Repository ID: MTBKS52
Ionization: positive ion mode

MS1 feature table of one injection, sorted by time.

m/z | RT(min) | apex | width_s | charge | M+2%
1214.210 | 3.60 | 2.5e1 | 2 | - | -
349.182 | 3.60 | 2.4e1 | 2 | - | -
681.078 | 3.60 | 2.0e1 | 3 | - | -
579.136 | 3.61 | 3.9e1 | 3 | - | -
608.102 | 3.61 | 3.0e1 | 3 | - | -
154.994 | 3.62 | 1.0e1 | 5 | - | -
130.163 | 3.63 | 1.7e1 | 4 | - | -
112.018 | 3.63 | 1.5e1 | 8 | - | -
145.936 | 3.63 | 1.0e1 | 8 | - | -
177.057 | 3.65 | 4.6e1 | 2 | - | -
295.171 | 3.65 | 2.5e1 | 4 | - | -
391.109 | 3.65 | 1.4e1 | 3 | - | -
727.210 | 3.66 | 1.5e1 | 3 | - | -
467.119 | 3.67 | 3.5e1 | 4 | - | -
115.965 | 3.67 | 1.3e1 | 8 | - | -
114.971 | 3.68 | 1.0e1 | 11 | - | -
450.116 | 3.68 | 1.0e1 | 6 | - | -
169.982 | 3.68 | 1.0e1 | 6 | - | -
452.182 | 3.68 | 9.1e0 | 3 | - | -
139.025 | 3.69 | 1.3e1 | 8 | - | -
147.044 | 3.70 | 1.8e1 | 3 | - | -
128.955 | 3.72 | 5.1e1 | 7 | - | -
743.212 | 3.72 | 1.2e1 | 2 | - | -
186.957 | 3.74 | 2.5e1 | 7 | 1 | -
112.958 | 3.74 | 1.4e1 | 7 | - | -
117.938 | 3.75 | 9.1e0 | 5 | - | -
236.936 | 3.75 | 8.1e0 | 6 | - | -
141.962 | 3.77 | 3.0e1 | 6 | - | -
452.169 | 3.78 | 2.3e1 | 3 | - | -
265.156 | 3.79 | 4.4e1 | 2 | - | -
111.021 | 3.79 | 3.4e1 | 4 | - | -
634.066 | 3.80 | 2.3e1 | 3 | - | -
112.017 | 3.80 | 1.2e1 | 7 | - | -
604.134 | 3.81 | 2.5e1 | 3 | - | -
186.962 | 3.83 | 2.5e1 | 6 | - | -
324.113 | 3.83 | 1.3e1 | 3 | - | -
388.252 | 3.84 | 1.5e1 | 2 | - | -
728.203 | 3.84 | 1.2e1 | 3 | - | -
141.960 | 3.85 | 3.5e1 | 10 | - | -
338.548 | 3.85 | 1.7e1 | 4 | - | -
